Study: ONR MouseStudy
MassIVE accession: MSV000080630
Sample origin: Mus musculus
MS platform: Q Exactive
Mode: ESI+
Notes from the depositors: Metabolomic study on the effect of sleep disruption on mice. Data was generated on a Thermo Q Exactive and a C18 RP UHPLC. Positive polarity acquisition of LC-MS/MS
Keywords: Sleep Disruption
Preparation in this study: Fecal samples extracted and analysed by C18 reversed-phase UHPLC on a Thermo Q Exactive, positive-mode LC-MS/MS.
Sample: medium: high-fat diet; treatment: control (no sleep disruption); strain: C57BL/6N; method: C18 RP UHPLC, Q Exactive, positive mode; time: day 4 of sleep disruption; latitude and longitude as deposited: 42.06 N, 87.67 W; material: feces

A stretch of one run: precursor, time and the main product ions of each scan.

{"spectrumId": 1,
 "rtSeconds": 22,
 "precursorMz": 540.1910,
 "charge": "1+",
 "masses": [86.097,281.111,355.148,411.175,412.177,429.184,430.188,540.192],
 "heights": [5,6,13,21,6,100,19,51]}

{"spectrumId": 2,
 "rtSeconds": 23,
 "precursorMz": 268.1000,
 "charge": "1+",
 "masses": [84.081,86.096,110.071,122.071,136.062,137.046,137.066,152.057,251.100,268.102],
 "heights": [4,4,14,3,100,25,5,4,3,9]}

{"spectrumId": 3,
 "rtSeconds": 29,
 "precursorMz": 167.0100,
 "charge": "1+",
 "masses": [84.960,103.054,120.081,121.084,131.049,140.034,144.997],
 "heights": [16,4,100,13,3,4,6]}

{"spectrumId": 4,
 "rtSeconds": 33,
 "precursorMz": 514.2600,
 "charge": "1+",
 "masses": [70.065,72.081,127.087,129.066,147.075,155.081,169.097,186.123,187.072,204.098,256.130,284.123,285.125,301.150,302.153],
 "heights": [61,4,15,6,4,45,3,21,4,3,4,27,4,100,14]}

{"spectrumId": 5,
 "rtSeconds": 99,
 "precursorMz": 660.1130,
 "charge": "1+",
 "masses": [238.039,246.007,256.049,264.018,265.021,282.028,283.031,453.060,454.064,471.069],
 "heights": [7,8,5,98,9,76,8,100,24,5]}

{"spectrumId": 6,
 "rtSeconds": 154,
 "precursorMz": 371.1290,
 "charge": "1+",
 "masses": [148.076,166.086,167.090,273.160,291.170],
 "heights": [12,100,10,5,10]}

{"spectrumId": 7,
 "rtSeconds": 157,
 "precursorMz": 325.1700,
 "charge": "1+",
 "masses": [126.022,126.091,136.076,164.071,165.074,182.081,183.085],
 "heights": [5,6,10,100,10,62,7]}

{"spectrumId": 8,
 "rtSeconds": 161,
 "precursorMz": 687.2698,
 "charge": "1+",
 "masses": [164.071,180.102,343.165,344.169,438.202,439.207,450.199,464.218,465.224,466.233,467.239,563.284,589.302,590.305,687.269],
 "heights": [3,3,100,21,7,4,3,14,7,18,7,4,17,7,3]}

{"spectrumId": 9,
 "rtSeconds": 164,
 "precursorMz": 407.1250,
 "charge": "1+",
 "masses": [70.065,86.097,120.081,146.058,184.073,191.106,202.084,203.087,209.118,227.128,255.158,281.162,325.152,326.155],
 "heights": [4,9,3,17,4,4,100,10,3,5,3,5,58,11]}

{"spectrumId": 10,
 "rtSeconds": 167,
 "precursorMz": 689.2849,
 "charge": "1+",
 "masses": [86.097,180.102,285.159,343.166,344.173,345.177,440.218,466.235,469.257,565.301,591.318,689.286],
 "heights": [4,3,5,52,100,19,4,5,5,6,7,9]}

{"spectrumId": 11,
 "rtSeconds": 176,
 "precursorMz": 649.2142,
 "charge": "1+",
 "masses": [70.065,72.081,86.097,120.081,148.004,180.102,534.220,535.223,536.264,550.192,552.231,553.236],
 "heights": [4,5,8,3,3,3,100,35,5,4,19,6]}

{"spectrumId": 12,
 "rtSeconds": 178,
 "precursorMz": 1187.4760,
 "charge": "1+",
 "masses": [126.022,199.148,208.064,209.133,227.143,235.148,253.159,317.226,335.237,336.240,353.249,378.174,460.252,461.256,478.262,479.266,496.272,514.283],
 "heights": [50,6,34,7,20,13,16,25,100,19,14,7,60,12,99,24,16,21]}

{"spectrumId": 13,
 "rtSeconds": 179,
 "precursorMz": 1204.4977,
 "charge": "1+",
 "masses": [126.022,208.064,227.144,235.149,253.159,317.227,335.237,336.240,353.249,460.253,461.257,478.263,479.263,496.272,514.283,515.286,531.311,532.313],
 "heights": [36,26,12,9,9,13,86,19,14,70,11,100,22,16,39,9,23,4]}

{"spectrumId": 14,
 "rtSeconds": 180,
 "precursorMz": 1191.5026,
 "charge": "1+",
 "masses": [126.022,159.117,199.148,208.064,209.133,213.164,227.143,227.178,241.195,319.242,320.245,337.252,338.256,462.267,463.270,480.278,481.281,498.288],
 "heights": [50,7,9,17,18,9,20,8,5,26,7,55,11,100,26,31,7,15]}

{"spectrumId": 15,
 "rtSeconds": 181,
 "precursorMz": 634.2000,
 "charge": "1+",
 "masses": [70.066,86.097,126.022,148.004,337.254,395.256,462.267,463.273,484.249,500.214,502.259,518.225,520.271,536.235,537.238,538.285],
 "heights": [5,6,3,27,5,11,8,4,7,6,8,8,18,100,32,3]}

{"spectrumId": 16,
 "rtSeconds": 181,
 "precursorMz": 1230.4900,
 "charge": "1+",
 "masses": [126.022,148.004,227.144,319.243,337.252,338.256,395.255,462.268,463.271,480.277,484.249,500.214,501.219,502.263,520.271,521.272,536.238,538.283],
 "heights": [37,100,15,20,45,19,54,75,18,18,43,81,26,48,88,17,20,37]}

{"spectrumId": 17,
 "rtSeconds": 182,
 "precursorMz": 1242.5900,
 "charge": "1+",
 "masses": [91.927,126.022,208.064,209.133,213.164,227.143,319.241,337.253,338.256,462.268,463.271,480.279,481.280,498.287,516.297,533.326],
 "heights": [9,25,4,5,3,13,17,43,5,100,24,28,3,16,10,3]}

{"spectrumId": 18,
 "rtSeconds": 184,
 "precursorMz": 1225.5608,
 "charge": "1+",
 "masses": [126.022,199.148,208.064,209.132,227.143,227.179,241.195,319.242,320.246,337.253,338.257,462.268,463.271,480.278,481.282,498.289,516.299,533.326],
 "heights": [26,5,11,9,8,4,4,18,4,46,8,100,22,29,5,15,6,5]}

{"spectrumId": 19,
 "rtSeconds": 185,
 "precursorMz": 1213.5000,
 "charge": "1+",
 "masses": [126.022,148.004,319.241,337.252,338.256,359.233,395.256,396.260,413.265,462.267,463.269,464.273,480.278,484.247,502.260,520.270,521.273,538.280],
 "heights": [23,100,12,29,18,7,51,13,10,44,30,20,16,39,34,72,17,32]}

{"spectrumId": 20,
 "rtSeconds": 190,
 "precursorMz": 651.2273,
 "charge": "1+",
 "masses": [70.065,86.097,167.070,242.150,500.214,518.226,519.226,536.235,537.238,552.205,554.246,555.248],
 "heights": [4,12,8,4,3,11,4,100,36,4,20,8]}

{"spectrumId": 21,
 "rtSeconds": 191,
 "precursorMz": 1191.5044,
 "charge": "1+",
 "masses": [126.022,159.117,199.148,208.064,209.133,211.149,213.163,225.164,227.143,227.180,319.242,337.252,338.255,462.267,463.269,480.278,481.282,498.285],
 "heights": [35,8,7,11,16,5,8,5,18,5,27,49,9,100,22,43,11,14]}

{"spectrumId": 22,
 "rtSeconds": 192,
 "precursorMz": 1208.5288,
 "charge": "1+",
 "masses": [126.022,159.117,208.064,209.132,213.163,227.144,227.179,319.242,337.252,338.255,343.166,344.170,462.267,463.270,480.278,481.282,498.289,591.318],
 "heights": [25,3,12,15,6,14,6,19,47,8,45,12,100,20,41,14,19,9]}

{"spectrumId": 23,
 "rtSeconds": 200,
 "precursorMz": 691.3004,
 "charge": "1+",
 "masses": [86.096,126.091,166.086,180.102,181.105,275.139,301.154,302.158,305.186,345.180,399.122,400.124,470.265,471.268],
 "heights": [3,3,4,100,10,8,15,3,4,11,37,7,27,8]}

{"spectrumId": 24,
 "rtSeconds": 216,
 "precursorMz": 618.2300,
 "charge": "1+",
 "masses": [86.097,148.004,395.255,396.260,484.250,485.252,486.263,502.260,504.274,520.270,521.269,538.277],
 "heights": [6,100,22,8,18,6,10,14,11,20,7,5]}

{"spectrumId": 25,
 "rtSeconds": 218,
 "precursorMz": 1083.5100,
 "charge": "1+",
 "masses": [126.022,180.102,201.164,208.064,227.143,319.241,337.251,353.248,371.258,424.306,425.311,462.266,463.271,464.283,465.284,480.278,482.291,498.286],
 "heights": [34,9,9,16,10,12,18,11,31,19,9,38,19,100,17,16,28,6]}

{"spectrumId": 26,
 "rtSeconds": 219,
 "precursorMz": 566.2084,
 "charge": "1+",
 "masses": [91.926,107.086,109.102,110.072,180.102,409.205,427.215,428.219,445.163,445.226,446.229,463.241,469.293,525.182,526.187,543.193,544.196,547.362],
 "heights": [5,4,3,6,7,11,70,19,3,100,27,5,41,67,20,61,17,6]}

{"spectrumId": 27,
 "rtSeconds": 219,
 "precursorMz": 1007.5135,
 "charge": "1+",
 "masses": [335.235,353.247,354.250,371.258,372.261,389.268,406.294,424.305,425.308,504.262],
 "heights": [9,37,7,100,18,9,7,76,14,11]}

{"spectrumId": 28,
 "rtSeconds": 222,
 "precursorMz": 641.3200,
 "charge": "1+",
 "masses": [124.076,162.091,166.086,180.102,181.105,206.081,208.097,262.108,274.130,275.137,280.117,293.149,303.170,304.173,308.112,393.164,398.207,399.212],
 "heights": [20,13,6,100,8,19,21,7,4,4,15,10,36,8,27,6,26,6]}

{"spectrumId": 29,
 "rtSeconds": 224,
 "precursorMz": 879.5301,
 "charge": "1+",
 "masses": [145.101,159.117,177.054,213.164,241.196,319.242,337.252,355.263,356.267,373.274,374.277],
 "heights": [3,4,4,4,3,4,4,100,19,58,12]}

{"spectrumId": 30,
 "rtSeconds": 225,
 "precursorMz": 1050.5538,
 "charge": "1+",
 "masses": [269.190,355.262,356.267,373.273,393.279,411.289,412.293,429.300,430.303,464.339,482.347,483.350],
 "heights": [5,10,5,10,9,26,5,100,24,4,97,21]}

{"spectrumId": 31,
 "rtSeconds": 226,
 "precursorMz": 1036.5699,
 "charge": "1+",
 "masses": [109.101,253.195,271.205,355.260,356.266,361.288,373.273,379.299,380.302,397.310,398.313,415.320,416.324,429.301,430.307,450.358,468.368,469.370],
 "heights": [15,4,5,20,6,4,25,21,10,94,23,92,28,12,8,10,100,27]}

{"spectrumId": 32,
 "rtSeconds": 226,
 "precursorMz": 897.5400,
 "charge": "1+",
 "masses": [81.070,147.117,159.117,161.133,213.164,245.154,319.241,337.251,353.249,354.253,355.263,356.267,371.258,372.262,373.274,374.276,391.285],
 "heights": [3,3,4,3,3,3,6,7,7,7,100,18,8,6,75,14,3]}

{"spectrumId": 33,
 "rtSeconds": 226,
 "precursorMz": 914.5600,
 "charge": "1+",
 "masses": [147.117,159.117,337.252,353.248,355.263,355.306,356.266,371.256,373.274,374.277,391.283,392.289,408.311],
 "heights": [4,8,4,4,77,4,21,4,100,25,7,4,4]}

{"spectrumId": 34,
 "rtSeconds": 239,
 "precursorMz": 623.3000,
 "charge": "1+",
 "masses": [148.076,164.053,166.086,180.102,208.043,273.160,289.134,291.170,299.139,301.100,301.154,305.150,333.127,374.128,375.135,468.214,498.209,605.294],
 "heights": [100,17,53,15,19,49,38,34,21,38,32,13,15,29,13,25,33,14]}

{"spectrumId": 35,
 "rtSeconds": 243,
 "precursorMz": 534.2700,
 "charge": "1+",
 "masses": [411.220,429.231,430.238,447.241,448.247,462.265,465.252,466.255,483.263,493.247,494.251,511.258,512.260],
 "heights": [6,15,4,39,13,3,100,27,10,14,4,14,4]}

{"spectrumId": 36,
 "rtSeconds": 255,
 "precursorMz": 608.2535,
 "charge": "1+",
 "masses": [180.102,276.000,411.199,451.251,469.263,470.265,487.273,488.276,567.229,568.233,585.237],
 "heights": [3,3,4,16,72,19,100,32,50,14,10]}

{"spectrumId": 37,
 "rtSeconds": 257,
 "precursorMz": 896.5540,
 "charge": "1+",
 "masses": [135.117,161.133,175.149,195.138,215.180,339.270,353.247,357.279,358.282,371.258,375.288,389.268,390.274,392.316,463.238],
 "heights": [4,4,5,5,5,12,8,100,21,7,7,25,6,15,6]}

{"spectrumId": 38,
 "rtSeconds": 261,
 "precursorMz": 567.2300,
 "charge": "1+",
 "masses": [109.101,121.101,451.249,469.263,470.266,487.273,488.280,567.230],
 "heights": [3,5,5,100,31,27,10,19]}

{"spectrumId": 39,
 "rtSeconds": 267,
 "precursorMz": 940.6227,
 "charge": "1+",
 "masses": [159.117,213.163,227.179,241.194,357.279,379.299,397.310,398.314,415.321,416.323,450.358,451.359,468.367],
 "heights": [4,3,5,4,3,5,91,22,100,24,21,6,3]}

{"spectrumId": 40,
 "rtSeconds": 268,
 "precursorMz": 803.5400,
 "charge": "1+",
 "masses": [81.070,357.279,413.266,414.267],
 "heights": [4,11,100,20]}

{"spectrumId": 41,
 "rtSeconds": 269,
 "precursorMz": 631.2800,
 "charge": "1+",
 "masses": [140.068,180.102,222.044,224.060,240.055,254.069,303.170,329.117,330.123,341.122,347.128,348.130,359.128,365.139,366.142,452.186,508.212,631.282],
 "heights": [5,8,7,4,10,4,4,28,6,9,100,18,11,17,5,4,8,26]}

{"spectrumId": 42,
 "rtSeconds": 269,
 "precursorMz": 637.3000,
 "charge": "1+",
 "masses": [180.102,210.050,211.057,212.066,224.066,225.069,243.048,313.151,314.155,335.134,336.138,347.134,348.138,637.297],
 "heights": [7,8,9,17,87,7,5,27,4,100,14,26,5,9]}

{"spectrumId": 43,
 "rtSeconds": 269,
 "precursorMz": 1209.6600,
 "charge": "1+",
 "masses": [146.058,180.102,188.068,202.084,203.087,281.164,313.151,314.155,315.166,325.152,326.155,615.315,616.319,617.328],
 "heights": [9,5,3,82,11,4,100,26,7,34,9,18,9,8]}

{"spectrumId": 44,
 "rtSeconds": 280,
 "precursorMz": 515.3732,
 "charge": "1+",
 "masses": [81.070,91.928,95.086,109.101,121.102,126.023,133.102,135.117,148.004,159.118,225.834,232.948,309.262,337.254,462.270,485.362,497.364,515.374],
 "heights": [2,2,2,2,2,3,2,2,3,2,1,1,1,1,2,2,1,100]}

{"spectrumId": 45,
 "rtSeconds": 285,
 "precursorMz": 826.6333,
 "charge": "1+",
 "masses": [91.925,221.201,309.257,355.263,373.274,391.285,413.267,435.248,435.304,436.253,436.342,437.345,491.749,492.404],
 "heights": [4,3,6,7,12,11,5,100,5,28,53,16,3,5]}

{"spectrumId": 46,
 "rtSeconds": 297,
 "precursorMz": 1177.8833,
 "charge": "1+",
 "masses": [135.117,175.148,195.138,215.180,221.154,243.210,321.257,339.268,357.279,358.282,375.289],
 "heights": [4,3,3,5,3,3,4,11,100,18,7]}

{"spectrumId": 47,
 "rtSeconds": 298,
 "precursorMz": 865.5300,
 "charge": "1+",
 "masses": [80.948,82.945,437.263,438.267,473.238,473.321,474.241,474.325],
 "heights": [100,8,17,4,49,40,12,11]}

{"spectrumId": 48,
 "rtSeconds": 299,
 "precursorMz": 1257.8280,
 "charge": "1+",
 "masses": [80.948,82.945,435.248,437.264,438.265,471.223,473.241,474.245,475.238],
 "heights": [100,9,4,20,4,4,84,13,5]}

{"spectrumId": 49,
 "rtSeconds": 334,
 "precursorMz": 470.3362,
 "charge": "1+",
 "masses": [213.088,321.276,322.280,470.337],
 "heights": [4,52,11,100]}

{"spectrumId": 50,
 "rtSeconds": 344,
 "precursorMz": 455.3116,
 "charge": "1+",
 "masses": [173.021,174.024,455.313],
 "heights": [100,9,31]}

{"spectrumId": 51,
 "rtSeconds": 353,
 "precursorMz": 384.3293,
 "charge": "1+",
 "masses": [51.915,57.928,72.965,92.053,95.952,109.101,114.956,115.964,182.861,272.203,333.823,361.444,367.359,384.329],
 "heights": [1,1,1,14,1,1,2,2,1,1,1,1,1,100]}

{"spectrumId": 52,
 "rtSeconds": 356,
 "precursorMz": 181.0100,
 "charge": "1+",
 "masses": [57.935,98.961,114.956,115.964,116.972,125.972,132.967,139.098,139.988,140.082,140.996,141.066,148.962,164.082,171.977],
 "heights": [5,9,5,3,100,6,3,6,91,7,20,4,6,17,4]}

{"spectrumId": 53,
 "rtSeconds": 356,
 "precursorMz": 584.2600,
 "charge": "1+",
 "masses": [281.295,282.276,283.281,284.285,286.130,299.138,299.305,300.142,300.309,537.532,538.538,539.541],
 "heights": [41,100,79,10,23,67,27,7,23,7,29,7]}

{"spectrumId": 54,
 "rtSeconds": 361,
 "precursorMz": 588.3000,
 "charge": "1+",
 "masses": [273.123,288.147,289.150,301.154,302.157,588.294],
 "heights": [6,31,4,100,13,4]}

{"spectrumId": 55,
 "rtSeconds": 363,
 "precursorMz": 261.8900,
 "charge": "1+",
 "masses": [107.113,128.985,131.060,152.985,154.980,170.995,172.990,176.001,177.102,177.997,194.011,195.015,196.006,220.108,238.001,239.997],
 "heights": [4,6,3,21,6,27,9,41,4,18,100,7,53,4,26,17]}

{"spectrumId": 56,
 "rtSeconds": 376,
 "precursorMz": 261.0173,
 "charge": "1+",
 "masses": [152.001,152.985,156.979,170.995,176.001,178.988,184.975,194.011,195.015,214.985,238.001,239.004],
 "heights": [3,10,3,19,33,3,3,100,8,3,34,3]}

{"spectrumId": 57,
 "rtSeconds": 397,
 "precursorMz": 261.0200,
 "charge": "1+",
 "masses": [107.060,128.984,152.001,152.985,170.995,176.000,184.974,194.011,195.015,202.985,214.984,219.991,238.001],
 "heights": [3,7,3,11,20,41,3,100,12,4,3,4,37]}

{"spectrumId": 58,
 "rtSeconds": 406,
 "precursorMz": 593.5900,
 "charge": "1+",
 "masses": [62.922,102.074,178.119,199.034,309.326,310.310,311.313,327.339,328.342],
 "heights": [3,4,4,5,35,100,31,17,8]}

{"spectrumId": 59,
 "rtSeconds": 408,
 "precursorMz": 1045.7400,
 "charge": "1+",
 "masses": [73.047,91.057,93.036,105.073,133.104,147.120,197.013,214.986,217.199,229.001,254.961,254.998,267.089,341.110,433.299,434.301,542.715,681.932],
 "heights": [23,53,7,9,12,100,8,10,12,48,10,10,9,7,75,32,7,7]}

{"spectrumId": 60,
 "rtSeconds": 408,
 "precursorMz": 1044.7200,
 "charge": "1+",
 "masses": [73.047,91.057,105.073,133.104,147.120,197.010,213.007,214.986,217.199,229.001,254.962,254.999,268.980,281.105,433.298,434.298,449.908,575.861],
 "heights": [14,63,10,30,83,12,13,26,14,49,12,10,8,10,100,24,8,7]}
